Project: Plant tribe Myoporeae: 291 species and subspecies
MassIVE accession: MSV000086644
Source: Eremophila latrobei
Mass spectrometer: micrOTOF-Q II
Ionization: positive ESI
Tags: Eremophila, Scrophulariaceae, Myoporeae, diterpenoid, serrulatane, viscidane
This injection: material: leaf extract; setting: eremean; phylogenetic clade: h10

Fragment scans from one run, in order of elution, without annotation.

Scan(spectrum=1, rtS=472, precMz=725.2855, masses=[97.028,155.073,163.054,167.035,168.037,181.050,189.125,207.066,207.141,208.069,208.142,225.146,237.073,275.091,276.090,303.087,304.098,321.099,322.104,323.099,339.108,340.108,340.146,363.147,369.124,369.173,413.199,578.682], heights=[27.2,4.1,2.5,78.5,5.2,2.5,3.5,100.0,25.3,15.6,4.8,3.6,2.6,12.7,2.9,9.6,2.7,88.7,16.6,3.4,36.2,4.8,4.2,2.7,3.0,3.0,2.5,2.5])

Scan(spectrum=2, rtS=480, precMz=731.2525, masses=[137.060,149.094,206.053,207.064,208.065,209.059,225.073,225.104,283.080,325.121,327.150,355.171,369.118,370.129,409.073,427.106,428.111,445.108,567.234,641.201,659.235,660.273,677.230,678.216,695.237,713.264,714.262,731.252], heights=[8.0,5.7,3.7,100.0,13.4,4.0,8.7,6.8,4.6,3.7,4.7,3.7,23.6,7.9,4.2,23.8,4.4,5.3,3.5,3.7,9.6,7.0,4.1,4.3,11.8,17.1,4.9,33.0])

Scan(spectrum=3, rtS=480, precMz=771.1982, masses=[147.054,207.066,208.068,409.098,409.176,427.104,428.104,445.124,446.112,446.170,476.127,511.118,529.134,530.188,547.142,635.225,663.164,687.193,688.166,688.241,717.181,717.267,735.192,736.170,753.194,754.199,755.263,771.197], heights=[6.4,100.0,7.2,13.4,4.8,58.3,12.0,18.8,9.8,5.6,4.8,12.5,5.3,4.9,6.3,4.8,5.2,6.0,4.8,5.4,6.3,6.0,17.2,6.4,32.5,15.7,4.9,53.1])

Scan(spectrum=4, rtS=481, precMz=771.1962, masses=[207.065,208.068,355.086,379.077,391.083,409.100,410.104,427.098,428.108,429.108,429.154,445.115,446.130,511.127,529.144,547.162,633.167,634.160,663.172,664.176,681.183,687.170,705.147,717.193,735.186,736.195,753.207,754.216], heights=[100.0,13.2,6.7,4.2,4.1,16.1,6.5,71.4,17.3,5.7,6.1,20.3,7.9,7.0,4.6,7.3,5.7,5.3,6.5,4.4,9.7,6.3,5.2,13.9,16.1,12.6,30.2,13.1])

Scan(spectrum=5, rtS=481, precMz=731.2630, masses=[137.059,175.039,207.066,208.070,225.077,327.166,328.159,369.118,370.123,409.093,427.101,428.109,445.110,659.222,677.227,678.225,695.243,696.232,713.245,714.268,731.256], heights=[4.7,2.0,100.0,14.0,11.2,2.1,2.1,19.5,3.6,3.0,9.5,4.3,3.4,2.4,2.4,2.3,5.6,2.1,6.0,2.3,8.7])

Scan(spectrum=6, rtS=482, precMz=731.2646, masses=[137.058,207.066,208.068,225.075,327.160,351.109,369.119,370.124,409.089,427.100,428.101,445.110,659.205,695.236,713.254,731.255], heights=[2.4,100.0,13.1,12.6,4.8,2.6,20.7,5.9,2.9,10.7,2.7,2.3,2.3,2.4,4.5,8.9])

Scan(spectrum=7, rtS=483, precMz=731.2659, masses=[137.061,175.042,207.066,208.067,225.076,327.160,351.109,369.122,370.129,427.107,445.114,677.210,695.228,713.253,714.241,731.258], heights=[3.2,2.8,100.0,14.5,8.9,2.4,2.8,20.0,2.1,8.1,2.1,2.0,3.4,3.3,3.0,6.8])

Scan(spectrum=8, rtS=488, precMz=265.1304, masses=[69.030,77.036,79.056,81.069,83.048,85.064,91.054,92.059,93.069,95.087,103.054,105.070,106.069,107.050,107.086,115.057,117.071,118.074,119.085,120.089,121.065,131.085,133.064,135.082,145.064,146.071,147.076,149.059], heights=[11.6,8.9,30.5,8.4,35.8,8.9,65.3,8.1,19.8,9.9,17.5,48.1,8.4,9.9,31.6,10.8,44.9,14.1,100.0,9.4,18.9,10.5,19.8,15.8,38.2,11.9,21.0,8.4])

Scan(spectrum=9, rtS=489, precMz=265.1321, masses=[67.055,79.054,83.048,85.064,91.054,93.070,94.069,103.053,105.034,105.071,106.070,107.050,107.087,111.050,115.055,117.070,119.084,121.067,123.046,131.089,133.063,135.076,145.067,146.070,147.082,149.058,157.098,163.077], heights=[6.6,21.4,38.9,18.9,61.5,28.6,5.0,7.3,5.7,27.0,5.7,12.9,19.4,5.1,7.1,65.8,100.0,13.1,7.0,10.1,6.9,9.6,27.8,10.8,9.1,7.1,5.0,11.4])

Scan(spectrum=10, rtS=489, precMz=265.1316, masses=[77.037,79.054,83.049,85.066,91.054,92.056,93.071,103.054,105.070,106.081,107.050,107.085,109.105,111.042,115.057,117.070,119.085,121.065,129.071,131.085,133.064,135.081,145.065,146.070,147.078,149.061,163.079,165.092], heights=[11.2,23.5,21.8,7.4,65.1,7.4,35.1,7.4,57.0,8.8,6.3,23.5,8.2,5.9,7.6,46.0,100.0,18.7,10.9,7.4,10.8,6.5,47.3,8.1,8.4,6.3,15.1,7.2])

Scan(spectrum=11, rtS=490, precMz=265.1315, masses=[73.066,79.054,83.048,85.066,91.054,93.070,95.048,103.063,105.032,105.069,107.048,107.087,115.055,117.070,118.077,119.085,120.087,121.065,123.044,128.062,131.096,133.067,135.080,145.065,146.074,147.080,149.061,163.075], heights=[7.1,21.7,24.1,8.0,66.8,23.2,13.2,5.3,9.8,42.1,5.4,19.0,6.7,27.7,7.6,100.0,6.7,11.3,8.3,5.7,7.2,10.3,11.6,33.2,6.9,9.3,7.9,14.4])

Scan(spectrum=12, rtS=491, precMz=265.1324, masses=[67.055,77.039,79.054,81.070,83.047,91.054,93.070,105.069,106.080,107.048,107.085,109.104,115.052,117.068,119.085,121.069,122.077,125.057,131.052,131.086,133.067,135.092,143.085,145.065,146.067,147.080,163.078,170.110], heights=[7.7,7.0,20.6,15.0,32.6,71.8,20.5,40.8,7.3,14.6,28.0,12.8,7.5,59.2,100.0,18.1,6.6,8.0,7.1,11.6,12.2,7.0,8.0,44.8,15.3,8.7,6.8,6.8])

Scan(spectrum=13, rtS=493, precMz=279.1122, masses=[79.051,83.048,84.054,91.052,93.021,109.025,120.077,123.085,133.069,134.079,135.038,137.023,139.036,147.042,151.075,153.055,175.040,177.055,205.055,206.051], heights=[8.0,100.0,7.8,10.4,5.3,6.1,5.3,9.5,8.6,7.6,7.4,13.2,7.9,9.5,5.4,17.0,6.2,7.1,6.0,6.9])

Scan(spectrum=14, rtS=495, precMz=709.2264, masses=[137.058,161.062,175.038,175.073,207.064,208.068,279.104,311.128,312.136,323.135,341.138,351.098,369.112,370.111], heights=[13.3,5.7,8.6,6.9,100.0,5.1,3.0,15.3,3.0,7.6,5.1,4.9,9.7,3.6])

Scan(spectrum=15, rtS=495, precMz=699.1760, masses=[139.109,175.043,177.054,207.064,208.066,282.196,331.080,332.079,333.127,351.126,369.121,370.111,383.150,594.456], heights=[5.0,5.6,7.5,61.7,7.2,3.5,100.0,21.4,5.5,3.4,6.0,3.4,4.1,3.5])

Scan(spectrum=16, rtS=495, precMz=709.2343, masses=[137.058,147.045,175.071,187.072,207.064,207.190,208.066,226.110,311.125,312.130,323.120,324.122,341.134,351.118,369.112,370.119], heights=[13.0,2.8,3.3,2.2,100.0,2.2,21.8,2.1,18.0,3.1,6.2,4.0,5.2,5.0,10.5,5.2])

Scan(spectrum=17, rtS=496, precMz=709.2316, masses=[137.061,138.058,161.059,175.038,175.074,207.065,208.071,235.092,291.107,311.125,323.127,341.136,351.107,369.117], heights=[11.6,2.3,3.5,4.3,5.7,100.0,13.3,2.2,2.1,17.6,10.2,3.1,5.3,14.3])

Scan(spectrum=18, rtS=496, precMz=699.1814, masses=[172.853,175.034,177.058,207.064,208.069,331.083,332.084,333.092,351.141,369.119,383.150,409.219,699.185], heights=[3.3,4.2,6.2,52.7,8.2,100.0,20.4,3.2,3.2,7.8,4.2,3.1,14.3])

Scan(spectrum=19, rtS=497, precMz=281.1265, masses=[67.055,68.993,79.053,81.070,83.014,83.049,91.054,93.071,95.047,95.084,101.022,105.068,109.063,109.101,110.108,111.006,119.088,125.060,133.063,133.100,137.054,137.099,145.099,151.114,161.095,177.092,179.073,179.104], heights=[14.9,3.7,4.3,7.6,10.2,4.9,10.1,6.4,3.8,8.2,5.9,6.0,6.1,100.0,10.4,4.7,9.4,4.1,4.0,7.6,5.7,12.5,3.8,4.1,5.3,3.4,11.2,6.6])

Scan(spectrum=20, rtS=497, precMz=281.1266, masses=[67.054,69.001,69.070,79.051,81.073,83.014,83.049,91.054,93.067,95.085,101.022,105.072,107.084,109.066,109.101,110.103,111.008,119.087,123.044,125.058,133.103,137.060,137.095,151.109,161.095,179.068,179.104,189.117], heights=[19.9,3.9,3.8,4.6,8.2,7.8,10.1,6.3,8.5,10.4,7.6,5.8,9.5,5.1,100.0,14.2,9.6,11.6,8.0,3.6,6.5,8.4,13.9,6.1,8.4,7.4,11.3,3.8])

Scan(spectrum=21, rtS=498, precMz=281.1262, masses=[67.054,79.054,81.069,83.013,83.047,91.055,93.081,95.051,95.082,105.068,107.087,109.100,110.104,111.006,119.082,121.062,125.024,131.083,133.101,137.058,137.094,161.096,179.069,179.105,180.074,180.105,185.095,199.103], heights=[13.7,6.8,7.7,4.3,6.2,10.3,3.8,4.2,5.9,5.1,3.0,100.0,4.0,3.5,6.9,3.3,4.3,3.1,9.1,2.9,12.9,9.5,10.5,6.4,4.4,3.1,2.9,3.8])

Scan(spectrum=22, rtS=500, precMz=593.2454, masses=[175.036,207.066,207.136,208.069,351.106,369.119,370.114], heights=[3.4,100.0,4.0,12.9,4.6,13.9,2.6])

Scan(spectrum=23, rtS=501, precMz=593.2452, masses=[189.128,207.065,207.136,208.066,225.073,351.112,369.119,370.113], heights=[2.1,100.0,5.9,12.2,2.4,5.1,11.1,3.0])

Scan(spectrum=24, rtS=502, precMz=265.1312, masses=[67.054,69.070,79.054,81.071,83.048,85.065,91.054,93.069,95.047,105.071,107.084,111.043,117.069,119.085,121.066,129.071,131.086,133.101,135.077,143.086,145.072,145.097,149.095,159.082,159.114,161.096,173.134,183.120], heights=[26.0,15.4,14.2,16.5,65.0,15.3,29.5,18.3,14.5,36.6,28.9,100.0,30.5,27.0,11.8,11.3,38.8,41.6,15.3,17.7,12.1,14.7,19.3,24.2,35.3,17.6,11.1,13.5])

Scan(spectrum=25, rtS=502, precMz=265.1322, masses=[67.053,81.069,83.050,91.053,93.069,95.049,105.069,107.084,111.045,117.069,119.084,121.066,123.044,131.085,133.101,143.082,144.094,145.066,145.101,149.095,159.078,159.115,160.086,161.098,173.093,173.129,201.128,203.142], heights=[26.4,19.3,48.6,28.5,21.6,24.7,43.4,37.6,100.0,31.4,29.8,18.9,14.8,56.3,51.9,13.4,17.0,14.3,32.7,24.8,21.9,28.1,12.3,25.6,11.9,16.7,14.8,18.5])

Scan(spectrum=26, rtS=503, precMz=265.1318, masses=[67.053,79.052,81.070,83.049,91.056,93.071,95.050,105.069,107.086,109.101,111.044,117.069,119.085,121.062,123.045,129.072,131.085,133.102,135.078,143.085,144.090,145.100,149.097,159.080,159.116,160.086,161.096,173.136], heights=[28.9,13.6,14.1,41.8,27.1,17.1,13.7,43.5,23.0,13.5,100.0,29.2,30.0,15.2,18.0,14.9,37.1,42.3,17.5,17.5,15.9,14.6,19.2,18.8,37.1,13.5,29.8,13.7])

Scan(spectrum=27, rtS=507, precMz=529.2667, masses=[69.033,107.086,125.097,133.105,149.094,159.078,159.118,161.097,163.075,173.133,179.107,180.114,183.061,187.112,191.071,201.128,202.136,203.144,204.147,205.122,211.113,219.139,229.123,230.125,247.132,248.155,265.142,266.145], heights=[9.1,12.9,13.8,18.3,8.0,13.2,24.2,35.6,11.2,15.7,15.9,8.5,9.1,21.4,12.7,35.5,7.9,100.0,12.4,23.4,8.2,31.3,69.0,16.4,74.4,9.3,58.2,8.0])

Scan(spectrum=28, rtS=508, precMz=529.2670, masses=[83.085,105.070,111.044,119.082,133.099,149.093,157.098,159.081,159.117,160.119,161.096,163.072,173.134,179.106,183.067,183.115,187.110,201.129,203.142,204.146,205.124,219.140,220.141,229.121,230.122,247.134,265.147,266.159], heights=[7.9,7.0,7.5,11.0,26.3,13.6,7.8,10.2,40.2,8.8,38.3,10.4,24.3,38.2,9.3,10.3,26.0,47.2,100.0,13.9,32.9,57.0,10.6,86.9,14.5,53.1,58.5,10.4])

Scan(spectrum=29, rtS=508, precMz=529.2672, masses=[81.069,121.063,131.085,133.105,159.115,160.124,161.096,163.076,173.131,179.109,183.118,187.074,187.109,188.118,191.071,201.129,202.126,203.144,204.148,205.123,219.139,220.146,229.121,230.124,247.132,248.137,265.142,266.151], heights=[8.3,10.1,9.7,21.5,24.4,9.8,35.0,9.3,29.3,30.0,18.1,9.6,20.4,8.0,8.4,40.2,9.0,94.2,19.9,36.5,42.6,7.8,100.0,11.6,77.7,10.6,54.2,9.9])

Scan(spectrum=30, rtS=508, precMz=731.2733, masses=[137.059,147.044,175.040,207.065,208.068,209.080,225.076,226.077,226.120,327.166,369.115,370.121,535.216], heights=[3.4,2.7,4.5,100.0,16.8,5.2,17.2,3.6,3.1,4.6,30.5,6.8,2.6])
